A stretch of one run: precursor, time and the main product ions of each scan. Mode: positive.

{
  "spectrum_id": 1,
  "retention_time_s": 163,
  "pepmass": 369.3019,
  "mz_values": [125.099, 131.054, 133.051, 134.061, 135.121, 140.977, 170.011, 189.146, 193.040, 197.954, 268.266, 283.266, 285.015, 285.955, 286.012, 308.303, 311.289, 324.329, 325.330, 350.304, 367.290, 369.302],
  "intensity_values": [484, 330, 317, 330, 448, 344, 416, 439, 326, 330, 439, 1244, 543, 321, 430, 448, 330, 4194, 918, 339, 493, 9999]
}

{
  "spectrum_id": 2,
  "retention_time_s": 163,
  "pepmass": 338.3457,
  "mz_values": [95.088, 97.069, 105.073, 109.104, 119.087, 121.102, 128.108, 131.004, 133.103, 135.085, 147.117, 148.120, 149.139, 151.035, 158.996, 160.139, 244.209, 272.206, 280.186, 302.293, 319.313, 327.006],
  "intensity_values": [4934, 3613, 4582, 5200, 5112, 6782, 5288, 3347, 4228, 6078, 4758, 3435, 4758, 3921, 3789, 3391, 9999, 6035, 3701, 3701, 3347, 4316]
}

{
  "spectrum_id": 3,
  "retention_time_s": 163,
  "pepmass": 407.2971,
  "mz_values": [127.118, 149.030, 156.192, 169.057, 171.075, 195.132, 213.059, 241.147, 275.052, 281.186, 282.188, 283.193, 295.166, 295.219, 296.169, 350.393, 351.393, 404.420, 405.277, 405.314, 405.440, 407.296],
  "intensity_values": [186, 187, 99, 268, 75, 216, 85, 75, 88, 3127, 190, 97, 1047, 75, 168, 103, 78, 80, 276, 139, 1527, 9999]
}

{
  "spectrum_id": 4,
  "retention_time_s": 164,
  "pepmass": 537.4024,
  "mz_values": [107.093, 133.093, 145.107, 149.139, 162.995, 169.204, 171.023, 176.116, 197.037, 283.276, 284.279, 381.174, 389.229, 413.349, 457.369, 501.419, 523.436, 534.382, 534.485, 535.386, 535.501, 537.402],
  "intensity_values": [147, 408, 140, 143, 154, 138, 261, 132, 152, 2807, 461, 273, 166, 131, 207, 184, 245, 170, 147, 1970, 195, 9999]
}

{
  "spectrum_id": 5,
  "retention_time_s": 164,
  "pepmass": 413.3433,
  "mz_values": [109.108, 121.109, 131.006, 149.137, 165.169, 177.174, 216.160, 227.146, 231.185, 233.091, 261.086, 266.203, 288.286, 327.093, 366.422, 378.426, 379.432, 396.440, 397.448, 399.218, 411.327, 413.343],
  "intensity_values": [215, 147, 146, 166, 184, 212, 158, 154, 153, 154, 149, 229, 147, 146, 286, 160, 141, 500, 236, 137, 373, 9999]
}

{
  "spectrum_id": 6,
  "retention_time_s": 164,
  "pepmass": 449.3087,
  "mz_values": [123.052, 127.117, 142.171, 149.030, 156.179, 175.106, 185.022, 219.225, 268.312, 283.277, 284.279, 293.120, 295.081, 295.206, 345.256, 346.262, 403.301, 404.304, 446.330, 446.412, 447.320, 449.308],
  "intensity_values": [264, 283, 240, 671, 269, 271, 292, 273, 414, 2658, 452, 240, 259, 271, 635, 238, 2350, 602, 319, 342, 364, 9999]
}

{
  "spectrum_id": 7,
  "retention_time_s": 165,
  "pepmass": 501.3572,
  "mz_values": [164.993, 179.009, 195.004, 197.020, 329.131, 339.243, 340.245, 341.242, 399.211, 415.243, 416.244, 469.293, 483.345, 484.347, 485.325, 499.381, 501.356],
  "intensity_values": [294, 586, 382, 225, 241, 9999, 2353, 671, 632, 615, 209, 202, 503, 249, 598, 455, 2023]
}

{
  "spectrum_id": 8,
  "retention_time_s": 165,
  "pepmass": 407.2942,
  "mz_values": [109.115, 123.097, 131.075, 133.094, 149.029, 151.154, 156.146, 185.203, 251.058, 259.252, 281.183, 283.273, 284.276, 295.074, 295.164, 296.165, 334.357, 350.394, 391.413, 405.364, 405.436, 407.294],
  "intensity_values": [128, 128, 138, 125, 384, 152, 125, 122, 245, 125, 545, 770, 217, 141, 1057, 355, 170, 208, 134, 248, 3225, 9999]
}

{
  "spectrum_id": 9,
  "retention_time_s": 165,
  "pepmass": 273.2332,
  "mz_values": [97.069, 107.090, 111.086, 123.085, 131.090, 133.108, 135.086, 137.100, 143.093, 145.108, 159.126, 161.102, 163.118, 165.134, 171.122, 173.139, 188.129, 201.172, 215.153, 216.151, 258.207, 273.233],
  "intensity_values": [1328, 1222, 1996, 1598, 1080, 1170, 1891, 1335, 1388, 4155, 1560, 1305, 1402, 1695, 1088, 1133, 1636, 3750, 1898, 1140, 3669, 9999]
}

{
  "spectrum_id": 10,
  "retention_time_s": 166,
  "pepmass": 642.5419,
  "mz_values": [117.097, 121.072, 133.092, 134.097, 149.139, 175.104, 177.120, 185.161, 189.171, 221.148, 241.230, 297.286, 299.300, 303.154, 304.157, 348.345, 447.302, 477.266, 625.513, 639.469, 640.473, 642.551],
  "intensity_values": [527, 478, 2822, 458, 739, 581, 1498, 527, 547, 547, 739, 621, 660, 2629, 1182, 443, 749, 906, 749, 9999, 9838, 557]
}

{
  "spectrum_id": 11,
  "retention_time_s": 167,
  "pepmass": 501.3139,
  "mz_values": [164.979, 178.994, 194.987, 197.003, 329.102, 339.213, 340.215, 341.212, 399.178, 400.179, 415.207, 416.207, 469.252, 483.304, 484.306, 485.285, 499.334, 501.314],
  "intensity_values": [360, 718, 471, 212, 227, 9999, 2439, 727, 649, 231, 568, 200, 273, 530, 263, 484, 262, 2001]
}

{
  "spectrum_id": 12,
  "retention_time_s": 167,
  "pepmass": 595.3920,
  "mz_values": [133.081, 150.133, 177.106, 211.230, 259.104, 260.106, 297.268, 425.162, 593.378, 595.392],
  "intensity_values": [123, 76, 68, 54, 1169, 126, 65, 75, 69, 9999]
}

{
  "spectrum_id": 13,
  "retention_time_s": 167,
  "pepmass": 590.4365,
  "mz_values": [91.051, 93.066, 107.081, 108.086, 117.087, 119.081, 121.097, 133.095, 147.110, 149.126, 150.129, 163.142, 177.105, 189.156, 190.160, 191.170, 205.152, 207.164, 425.162, 426.165, 587.385, 588.396],
  "intensity_values": [964, 1914, 1905, 450, 649, 457, 1947, 810, 1557, 9999, 1217, 546, 599, 1888, 476, 542, 417, 1095, 944, 374, 581, 467]
}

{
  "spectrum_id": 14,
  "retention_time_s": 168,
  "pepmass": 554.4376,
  "mz_values": [121.098, 133.081, 137.023, 170.085, 175.098, 177.104, 197.017, 215.081, 216.085, 283.160, 283.252, 295.193, 311.159, 327.190, 427.320, 428.324, 429.325, 465.351, 551.336, 552.341, 552.394, 552.450],
  "intensity_values": [356, 1553, 348, 325, 382, 1034, 395, 9999, 1102, 374, 530, 353, 387, 397, 4130, 884, 312, 305, 1178, 684, 720, 315]
}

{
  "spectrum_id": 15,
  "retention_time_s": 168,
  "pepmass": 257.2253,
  "mz_values": [94.056, 97.067, 102.084, 104.079, 110.093, 111.071, 116.100, 129.058, 131.075, 135.108, 141.150, 149.121, 154.052, 155.070, 159.126, 173.138, 181.163, 186.120, 198.203, 215.034, 219.185, 241.115],
  "intensity_values": [5189, 5036, 8701, 5112, 9542, 7629, 9999, 5189, 5496, 8013, 5874, 9615, 5112, 4808, 7477, 5036, 5570, 8701, 4884, 4960, 4960, 7325]
}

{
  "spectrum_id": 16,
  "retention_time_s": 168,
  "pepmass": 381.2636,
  "mz_values": [109.091, 125.092, 137.119, 149.120, 163.138, 186.206, 187.211, 212.218, 214.234, 215.238, 295.164, 296.169, 313.173, 337.188, 337.221, 338.193, 339.202, 340.204, 362.310, 363.288, 379.285, 381.263],
  "intensity_values": [1098, 1293, 1059, 1263, 991, 1001, 1224, 1759, 9999, 1214, 1147, 1147, 1059, 2313, 1020, 1186, 9784, 4440, 1894, 1050, 1769, 5307]
}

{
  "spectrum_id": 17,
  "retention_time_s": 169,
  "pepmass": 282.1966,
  "mz_values": [91.047, 102.083, 106.056, 107.077, 116.099, 134.085, 135.088, 158.140, 169.073, 170.080, 177.151, 195.086, 200.185, 210.109, 211.116, 212.118, 228.213, 282.197],
  "intensity_values": [193, 409, 539, 199, 331, 9086, 783, 195, 305, 529, 196, 328, 183, 3005, 2536, 332, 236, 9999]
}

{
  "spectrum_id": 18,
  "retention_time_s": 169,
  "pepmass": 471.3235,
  "mz_values": [107.077, 137.045, 137.122, 139.058, 142.926, 163.135, 175.093, 193.148, 208.150, 249.167, 258.147, 274.113, 305.075, 369.232, 395.241, 412.227, 425.226, 426.182, 453.283, 468.293, 469.309, 471.323],
  "intensity_values": [307, 224, 312, 505, 378, 280, 232, 280, 224, 234, 258, 222, 775, 254, 217, 232, 246, 236, 371, 251, 2097, 9999]
}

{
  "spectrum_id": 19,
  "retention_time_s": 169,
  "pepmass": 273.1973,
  "mz_values": [95.077, 107.040, 109.091, 111.073, 119.075, 123.071, 133.091, 136.073, 137.087, 146.090, 147.105, 159.103, 161.119, 163.096, 173.120, 175.133, 189.144, 201.147, 203.129, 215.122, 230.147, 273.196],
  "intensity_values": [1875, 1296, 1562, 2871, 1400, 4189, 1748, 1296, 1875, 1250, 1389, 2719, 1319, 1273, 1377, 2176, 1354, 2580, 1273, 1666, 1852, 9999]
}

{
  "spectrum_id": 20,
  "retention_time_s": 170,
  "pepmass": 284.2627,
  "mz_values": [95.075, 102.080, 107.072, 111.071, 116.093, 121.089, 130.109, 134.082, 134.106, 135.086, 142.106, 172.150, 182.090, 186.164, 201.101, 211.109, 212.114, 224.122, 228.203, 267.180, 282.190, 284.262],
  "intensity_values": [181, 674, 200, 211, 472, 210, 338, 2839, 192, 438, 167, 222, 170, 299, 186, 263, 170, 164, 192, 186, 1666, 9999]
}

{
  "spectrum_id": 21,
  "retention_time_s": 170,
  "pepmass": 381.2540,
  "mz_values": [95.077, 109.089, 111.103, 149.121, 156.121, 195.152, 198.982, 214.228, 215.230, 219.190, 225.101, 242.258, 254.222, 303.267, 321.270, 321.296, 339.195, 339.236, 340.198, 363.275, 379.256, 381.252],
  "intensity_values": [2420, 2191, 2827, 2208, 1590, 2085, 1466, 9647, 2614, 1784, 1678, 1891, 1590, 1872, 2120, 1466, 1997, 1484, 2385, 1484, 1943, 9999]
}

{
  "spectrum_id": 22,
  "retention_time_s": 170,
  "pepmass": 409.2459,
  "mz_values": [97.090, 107.072, 123.069, 125.082, 165.000, 166.005, 168.961, 172.990, 176.965, 188.983, 189.114, 208.977, 284.992, 309.244, 341.265, 342.170, 352.352, 361.280, 371.179, 407.198, 407.233, 409.245],
  "intensity_values": [1516, 1366, 1478, 1604, 9999, 1716, 1278, 2080, 1340, 1304, 1340, 1428, 2130, 1817, 1666, 1378, 1880, 1592, 1766, 2707, 3220, 3320]
}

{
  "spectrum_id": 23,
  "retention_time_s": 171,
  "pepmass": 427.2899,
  "mz_values": [121.085, 123.103, 128.094, 147.100, 230.142, 261.050, 308.297, 311.259, 321.282, 324.288, 325.195, 325.288, 338.302, 339.187, 339.301, 340.196, 344.972, 424.352, 425.206, 425.274, 425.344, 427.291],
  "intensity_values": [1000, 783, 881, 853, 979, 1203, 923, 2539, 755, 3440, 1028, 797, 3322, 1196, 804, 755, 811, 986, 769, 9306, 832, 9999]
}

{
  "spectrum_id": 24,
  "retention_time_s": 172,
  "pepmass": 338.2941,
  "mz_values": [73.065, 91.041, 95.071, 97.103, 107.043, 109.087, 116.038, 121.090, 123.029, 133.082, 135.100, 142.100, 147.096, 149.109, 167.018, 175.010, 258.108, 288.154, 302.240, 313.165, 336.250, 338.297],
  "intensity_values": [4340, 4401, 7231, 4025, 4465, 6855, 5283, 5283, 7924, 4087, 5659, 6982, 6479, 9999, 4465, 4843, 4653, 4340, 4087, 4968, 6918, 4653]
}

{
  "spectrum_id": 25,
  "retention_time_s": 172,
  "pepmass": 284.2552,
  "mz_values": [102.077, 109.084, 115.949, 116.091, 130.106, 134.079, 135.079, 135.097, 144.117, 153.110, 158.129, 177.139, 200.172, 200.840, 214.184, 220.844, 230.842, 240.237, 245.163, 282.181, 282.237, 284.255],
  "intensity_values": [411, 119, 175, 184, 192, 425, 125, 124, 138, 114, 113, 114, 355, 109, 125, 107, 108, 170, 138, 330, 663, 9999]
}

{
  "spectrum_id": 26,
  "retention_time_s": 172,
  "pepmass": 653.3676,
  "mz_values": [93.056, 107.072, 133.067, 141.075, 149.111, 159.095, 199.144, 208.151, 268.224, 281.210, 283.223, 284.245, 301.240, 311.250, 312.253, 371.171, 563.253, 649.847, 650.336, 650.429, 651.344, 653.368],
  "intensity_values": [195, 435, 297, 193, 709, 211, 234, 220, 197, 241, 245, 226, 251, 3332, 444, 236, 217, 207, 285, 207, 1142, 9999]
}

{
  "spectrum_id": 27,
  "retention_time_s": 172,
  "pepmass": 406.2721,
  "mz_values": [149.001, 164.996, 166.002, 170.969, 172.985, 183.004, 189.137, 198.997, 206.120, 251.125, 252.125, 257.062, 269.066, 277.102, 295.107, 342.149, 349.272, 360.273, 403.263, 404.288, 404.357, 406.267],
  "intensity_values": [1929, 2968, 2060, 2722, 2666, 2363, 2495, 2929, 1758, 9999, 2986, 1664, 1682, 3706, 7240, 1701, 1720, 7070, 1815, 3308, 2174, 4253]
}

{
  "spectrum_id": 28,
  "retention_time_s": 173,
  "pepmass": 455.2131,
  "mz_values": [107.072, 130.069, 135.100, 149.004, 161.045, 170.981, 188.988, 195.096, 212.204, 282.236, 315.112, 316.117, 317.118, 329.127, 452.243, 452.325, 452.362, 453.175, 453.257, 453.299, 453.366, 455.214],
  "intensity_values": [1419, 1498, 1631, 1419, 1724, 2931, 3170, 1486, 1300, 1207, 6301, 2096, 1327, 1379, 1459, 1246, 2427, 1273, 2613, 2016, 2348, 9999]
}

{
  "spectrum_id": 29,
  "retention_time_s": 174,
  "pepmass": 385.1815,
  "mz_values": [109.089, 115.023, 120.997, 121.070, 135.096, 188.082, 205.164, 214.223, 215.109, 217.020, 217.097, 233.033, 287.086, 288.090, 296.288, 297.237, 336.240, 341.236, 382.388, 383.261, 383.391, 385.184],
  "intensity_values": [1119, 417, 453, 453, 448, 600, 544, 442, 483, 565, 498, 585, 1974, 951, 763, 524, 417, 453, 1622, 809, 1460, 9999]
}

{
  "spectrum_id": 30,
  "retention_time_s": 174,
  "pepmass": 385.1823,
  "mz_values": [120.998, 121.075, 136.989, 152.984, 170.983, 175.127, 214.222, 217.021, 218.161, 251.109, 257.117, 287.084, 288.091, 296.287, 321.050, 368.282, 382.386, 383.208, 383.257, 383.358, 383.389, 385.183],
  "intensity_values": [779, 566, 395, 387, 466, 375, 495, 387, 412, 416, 383, 2010, 370, 420, 454, 391, 1003, 529, 645, 620, 1149, 9999]
}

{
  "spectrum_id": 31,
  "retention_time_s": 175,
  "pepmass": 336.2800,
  "mz_values": [91.042, 95.074, 96.075, 97.053, 100.063, 105.056, 107.072, 109.086, 110.091, 114.075, 121.084, 123.101, 133.084, 135.100, 137.081, 137.115, 147.097, 149.110, 153.109, 163.126, 205.166, 319.257],
  "intensity_values": [4379, 9999, 3247, 5346, 3320, 4379, 4689, 9818, 4069, 5000, 5473, 5786, 9760, 7826, 3960, 3667, 6772, 7206, 3667, 3266, 3796, 7499]
}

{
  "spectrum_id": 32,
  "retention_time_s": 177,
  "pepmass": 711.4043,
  "mz_values": [97.053, 133.071, 135.099, 149.115, 154.101, 163.089, 175.073, 207.146, 347.137, 347.242, 353.258, 385.180, 541.189, 551.257, 552.256, 558.191, 693.421, 708.409, 708.866, 709.376, 709.865, 711.404],
  "intensity_values": [332, 362, 308, 829, 371, 299, 395, 314, 299, 326, 404, 398, 305, 293, 512, 335, 290, 296, 296, 2051, 329, 9999]
}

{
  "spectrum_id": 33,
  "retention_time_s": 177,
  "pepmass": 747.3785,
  "mz_values": [133.067, 147.093, 149.110, 175.103, 229.168, 287.086, 288.091, 385.182, 386.185, 387.187, 744.430, 745.364],
  "intensity_values": [400, 257, 442, 221, 203, 203, 249, 9999, 3010, 410, 213, 567]
}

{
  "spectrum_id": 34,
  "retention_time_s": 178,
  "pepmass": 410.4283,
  "mz_values": [107.073, 133.085, 135.099, 149.008, 150.011, 151.079, 186.201, 212.215, 214.231, 215.234, 240.242, 242.259, 243.263, 251.019, 270.288, 298.316, 300.230, 323.194, 341.197, 408.237, 408.315, 410.429],
  "intensity_values": [77, 58, 66, 514, 95, 53, 114, 151, 1701, 207, 129, 1710, 301, 60, 113, 59, 53, 56, 63, 53, 84, 9999]
}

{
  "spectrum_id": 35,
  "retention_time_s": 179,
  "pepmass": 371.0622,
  "mz_values": [105.063, 123.106, 157.088, 161.079, 205.027, 221.023, 244.055, 250.944, 260.204, 268.235, 281.221, 283.233, 284.234, 324.292, 325.295, 326.300, 330.275, 368.385, 369.118, 369.260, 369.345, 369.390],
  "intensity_values": [525, 801, 565, 657, 1083, 506, 532, 676, 525, 512, 512, 2495, 519, 2087, 1366, 762, 512, 9999, 565, 945, 1399, 3696]
}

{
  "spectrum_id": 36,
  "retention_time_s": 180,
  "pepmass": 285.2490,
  "mz_values": [89.887, 102.080, 109.088, 116.095, 131.061, 135.102, 137.121, 145.070, 149.120, 152.128, 156.123, 156.159, 158.141, 167.075, 169.080, 183.174, 191.125, 203.847, 220.850, 266.778, 278.943, 283.252],
  "intensity_values": [3832, 8610, 3666, 3610, 4164, 9999, 3943, 4442, 4109, 3610, 3721, 3610, 5000, 3998, 3998, 3887, 4612, 4833, 5387, 4612, 3721, 3887]
}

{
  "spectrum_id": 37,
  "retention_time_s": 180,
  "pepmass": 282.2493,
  "mz_values": [79.891, 93.064, 97.053, 97.092, 107.074, 126.117, 127.118, 134.081, 135.104, 136.099, 144.125, 149.120, 150.006, 153.118, 155.126, 156.160, 192.852, 211.112, 217.852, 233.195, 264.237, 282.250],
  "intensity_values": [1666, 2820, 2136, 2478, 2500, 4528, 3120, 3740, 2158, 1538, 1816, 1709, 2478, 1603, 1623, 3332, 2179, 1837, 1581, 1645, 2863, 9999]
}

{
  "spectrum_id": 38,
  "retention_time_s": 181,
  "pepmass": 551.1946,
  "mz_values": [91.043, 121.085, 133.067, 149.113, 150.113, 177.152, 181.037, 210.129, 215.063, 259.084, 311.251, 367.212, 381.104, 382.102, 492.408, 548.252, 548.312, 548.364, 548.430, 549.299, 549.365, 551.194],
  "intensity_values": [283, 303, 342, 301, 242, 205, 232, 287, 335, 194, 273, 207, 1175, 330, 203, 210, 260, 524, 269, 574, 540, 9999]
}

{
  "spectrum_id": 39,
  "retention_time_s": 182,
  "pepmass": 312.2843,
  "mz_values": [88.068, 96.059, 97.091, 98.969, 100.955, 102.076, 107.072, 111.106, 130.105, 132.983, 149.035, 149.112, 154.109, 184.160, 238.934, 239.936, 240.917, 256.229, 256.945, 284.257, 310.271, 312.284],
  "intensity_values": [214, 219, 451, 235, 255, 482, 345, 276, 415, 211, 196, 240, 266, 196, 217, 340, 253, 250, 601, 258, 340, 9999]
}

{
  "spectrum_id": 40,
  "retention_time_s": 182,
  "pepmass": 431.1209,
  "mz_values": [107.076, 123.946, 131.943, 149.002, 244.176, 261.040, 274.219, 277.072, 289.148, 311.250, 312.259, 339.299, 388.297, 401.079, 415.092, 416.100, 417.102, 428.279, 428.365, 429.222, 429.260, 431.120],
  "intensity_values": [418, 308, 270, 322, 275, 564, 261, 316, 300, 1288, 396, 311, 338, 292, 985, 660, 454, 259, 592, 1136, 605, 9999]
}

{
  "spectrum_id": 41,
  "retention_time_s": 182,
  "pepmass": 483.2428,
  "mz_values": [113.016, 149.001, 155.125, 159.093, 170.980, 179.124, 187.109, 188.992, 195.110, 239.118, 251.009, 300.927, 314.045, 329.131, 330.131, 343.108, 366.793, 480.392, 481.202, 481.251, 481.298, 483.242],
  "intensity_values": [805, 1673, 1159, 912, 1373, 912, 976, 4719, 1202, 1459, 1105, 998, 869, 5440, 1341, 1159, 815, 1137, 5299, 3595, 2649, 9999]
}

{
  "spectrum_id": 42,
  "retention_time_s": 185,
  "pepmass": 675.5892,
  "mz_values": [109.088, 111.067, 111.103, 114.077, 121.086, 128.091, 135.100, 139.094, 142.104, 149.114, 163.127, 170.132, 198.160, 212.173, 254.215, 268.228, 303.265, 304.268, 321.274, 322.277, 338.299, 339.301],
  "intensity_values": [289, 260, 381, 331, 272, 328, 497, 268, 316, 405, 354, 273, 285, 259, 267, 292, 1335, 306, 2539, 520, 9999, 2265]
}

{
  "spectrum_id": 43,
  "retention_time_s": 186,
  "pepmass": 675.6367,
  "mz_values": [97.096, 111.111, 114.086, 128.100, 135.109, 139.105, 142.116, 149.124, 156.129, 163.140, 170.143, 198.174, 212.188, 254.233, 268.248, 303.286, 304.288, 321.296, 322.299, 338.322, 339.325, 673.412],
  "intensity_values": [487, 651, 487, 380, 646, 430, 475, 777, 621, 674, 429, 357, 443, 349, 399, 1765, 541, 2566, 699, 9999, 2666, 643]
}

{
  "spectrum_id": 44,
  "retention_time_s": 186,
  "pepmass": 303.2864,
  "mz_values": [93.051, 116.968, 139.029, 142.973, 156.083, 159.190, 160.900, 170.957, 176.987, 181.116, 192.180, 202.024, 202.765, 203.023, 203.876, 212.227, 213.225, 231.074, 231.882, 233.137, 234.858, 243.195],
  "intensity_values": [8734, 4253, 3850, 3908, 3620, 4079, 5170, 3679, 4482, 3794, 3735, 4426, 3908, 4138, 3620, 9999, 5058, 3679, 5288, 3735, 4426, 4194]
}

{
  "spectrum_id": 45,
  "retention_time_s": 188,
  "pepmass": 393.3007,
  "mz_values": [115.965, 116.986, 134.099, 149.025, 153.022, 158.995, 173.011, 174.992, 184.987, 189.007, 199.031, 203.024, 267.101, 281.177, 309.154, 311.170, 322.258, 325.155, 329.178, 371.186, 391.196, 393.299],
  "intensity_values": [1029, 1338, 1200, 4177, 1003, 1346, 1870, 2092, 1183, 1141, 918, 1029, 1106, 2829, 1415, 2015, 1029, 1338, 1544, 1063, 1363, 9999]
}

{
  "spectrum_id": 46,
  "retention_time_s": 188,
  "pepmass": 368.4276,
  "mz_values": [50.903, 101.060, 109.102, 111.046, 124.087, 129.057, 141.977, 160.959, 168.131, 177.109, 191.023, 194.997, 209.123, 219.976, 226.163, 268.266, 306.811, 314.290, 324.329, 325.329, 360.250, 368.428],
  "intensity_values": [157, 365, 367, 410, 146, 412, 154, 154, 165, 148, 163, 146, 150, 157, 150, 227, 150, 148, 978, 253, 144, 9999]
}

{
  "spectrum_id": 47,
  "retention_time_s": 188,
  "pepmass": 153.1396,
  "mz_values": [92.925, 94.901, 96.082, 98.085, 99.086, 109.078, 110.083, 111.093, 115.976, 123.104, 123.846, 124.101, 125.108, 126.108, 128.975, 133.927, 137.104, 138.118, 153.140],
  "intensity_values": [684, 432, 990, 594, 522, 423, 540, 891, 450, 468, 603, 540, 1071, 585, 675, 630, 378, 396, 9999]
}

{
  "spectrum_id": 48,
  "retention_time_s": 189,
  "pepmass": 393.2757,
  "mz_values": [140.987, 149.014, 156.976, 158.986, 167.023, 169.043, 170.960, 174.979, 183.030, 184.977, 185.002, 203.008, 243.052, 281.155, 282.158, 309.133, 311.150, 322.230, 329.156, 347.163, 349.160, 393.275],
  "intensity_values": [108, 373, 85, 145, 117, 84, 85, 127, 87, 119, 171, 167, 131, 1073, 184, 134, 251, 92, 114, 92, 88, 9999]
}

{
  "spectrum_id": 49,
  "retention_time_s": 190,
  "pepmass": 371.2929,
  "mz_values": [101.055, 102.058, 111.038, 112.041, 129.048, 130.051, 147.058, 241.164, 324.305, 368.404, 369.405],
  "intensity_values": [9418, 393, 8940, 696, 9999, 701, 788, 204, 330, 336, 691]
}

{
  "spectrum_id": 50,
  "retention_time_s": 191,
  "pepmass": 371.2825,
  "mz_values": [101.051, 102.054, 111.035, 112.038, 129.044, 130.047, 131.049, 147.052, 283.236, 324.296, 368.394, 369.394],
  "intensity_values": [9999, 709, 9608, 724, 9867, 698, 357, 1089, 392, 464, 409, 1356]
}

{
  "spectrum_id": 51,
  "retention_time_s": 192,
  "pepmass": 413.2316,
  "mz_values": [105.061, 137.966, 165.150, 166.966, 176.948, 176.986, 183.029, 188.999, 194.957, 204.951, 217.973, 233.066, 251.018, 261.055, 297.856, 301.115, 302.116, 330.083, 369.278, 410.440, 411.435, 413.234],
  "intensity_values": [1863, 1863, 1946, 1493, 2383, 1560, 1963, 2181, 3171, 2214, 1644, 1594, 1477, 1997, 1376, 7299, 1544, 1544, 1594, 2214, 3960, 9999]
}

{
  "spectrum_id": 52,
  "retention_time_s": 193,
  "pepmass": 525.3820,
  "mz_values": [118.987, 121.005, 136.998, 139.008, 152.988, 200.024, 209.173, 271.106, 272.109, 273.106, 278.912, 439.280, 440.283, 441.268, 441.299, 507.373, 508.375, 509.361, 510.357, 511.349, 523.316, 525.382],
  "intensity_values": [231, 1025, 706, 198, 208, 292, 206, 2131, 219, 258, 212, 1196, 338, 280, 198, 8300, 4021, 2276, 971, 441, 595, 9999]
}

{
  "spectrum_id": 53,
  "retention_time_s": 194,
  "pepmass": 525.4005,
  "mz_values": [121.009, 137.002, 152.995, 223.109, 271.116, 272.118, 273.110, 439.295, 440.298, 507.390, 508.394, 508.470, 509.380, 510.376, 511.374, 523.296, 523.332, 525.400],
  "intensity_values": [626, 326, 448, 200, 2153, 842, 282, 1108, 357, 9999, 3852, 216, 1993, 833, 354, 206, 230, 9643]
}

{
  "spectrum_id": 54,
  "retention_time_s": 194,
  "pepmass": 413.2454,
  "mz_values": [72.063, 95.082, 109.096, 111.039, 135.109, 174.995, 189.006, 201.961, 203.158, 215.094, 225.061, 229.126, 231.896, 259.125, 285.954, 301.120, 329.164, 339.042, 347.155, 355.716, 411.308, 411.452],
  "intensity_values": [5616, 6540, 6463, 5693, 6999, 5540, 8459, 6076, 6153, 6153, 5770, 6463, 5770, 6769, 5770, 9999, 5923, 7923, 5540, 8152, 9922, 8152]
}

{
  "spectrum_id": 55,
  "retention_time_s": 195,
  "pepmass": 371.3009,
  "mz_values": [101.056, 109.096, 111.040, 129.051, 135.117, 138.994, 147.061, 152.995, 158.104, 171.028, 178.071, 207.163, 268.253, 274.247, 283.250, 284.808, 311.147, 324.315, 325.318, 368.410, 369.277, 369.413],
  "intensity_values": [8012, 1380, 7734, 7275, 859, 847, 1792, 1174, 896, 981, 859, 1017, 1792, 1114, 2203, 896, 1017, 3862, 1622, 2361, 932, 9999]
}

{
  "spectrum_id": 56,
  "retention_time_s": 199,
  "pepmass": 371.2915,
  "mz_values": [101.055, 111.038, 125.015, 129.048, 147.052, 160.980, 166.995, 169.002, 170.987, 173.981, 266.316, 268.247, 274.786, 283.245, 299.962, 309.256, 324.304, 325.304, 331.939, 364.166, 368.400, 369.405],
  "intensity_values": [8974, 8564, 1455, 6557, 2069, 1516, 1660, 1557, 1926, 1413, 1495, 1926, 1557, 2990, 1455, 1476, 1639, 2356, 1434, 1537, 3606, 9999]
}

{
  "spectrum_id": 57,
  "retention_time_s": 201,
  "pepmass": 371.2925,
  "mz_values": [101.055, 111.037, 112.881, 113.128, 126.958, 127.032, 129.047, 169.923, 174.968, 185.001, 251.201, 268.246, 269.110, 269.251, 283.242, 311.143, 314.177, 324.307, 325.309, 368.403, 369.356, 369.406],
  "intensity_values": [5751, 1698, 1283, 1196, 1283, 1351, 5405, 1265, 1300, 1543, 1230, 1525, 1803, 1300, 2912, 1438, 1213, 3708, 4782, 2201, 1820, 9999]
}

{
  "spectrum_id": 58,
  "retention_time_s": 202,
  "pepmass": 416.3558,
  "mz_values": [46.947, 93.070, 98.961, 115.960, 116.050, 119.011, 119.074, 133.096, 138.021, 140.013, 151.051, 158.995, 164.986, 188.891, 202.868, 246.219, 258.156, 307.804, 355.193, 381.697, 414.312, 414.396],
  "intensity_values": [7899, 9870, 9999, 7651, 8271, 8023, 7899, 8887, 8023, 7651, 8887, 7651, 8271, 8023, 7899, 7899, 9379, 8023, 8147, 8391, 9503, 8639]
}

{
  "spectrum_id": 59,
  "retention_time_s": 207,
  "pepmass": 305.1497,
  "mz_values": [68.029, 75.062, 95.071, 107.072, 118.061, 123.083, 127.841, 137.091, 152.875, 153.034, 156.865, 164.114, 174.984, 179.881, 182.829, 190.869, 193.020, 207.943, 226.884, 226.905, 255.889, 305.151],
  "intensity_values": [1199, 1250, 1147, 1199, 1113, 1164, 1267, 1216, 1335, 1113, 1199, 1147, 1164, 1284, 1369, 2380, 1130, 1199, 1644, 1113, 1113, 9999]
}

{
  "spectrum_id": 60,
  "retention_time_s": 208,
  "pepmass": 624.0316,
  "mz_values": [393.970, 413.975, 415.971, 455.987, 475.992, 477.988, 540.004, 541.007, 558.015, 622.028, 624.031],
  "intensity_values": [272, 289, 230, 243, 381, 478, 1345, 262, 442, 9999, 326]
}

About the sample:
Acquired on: maXis
Method: organic extract, maXis
Run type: blank
Study: Human dataset
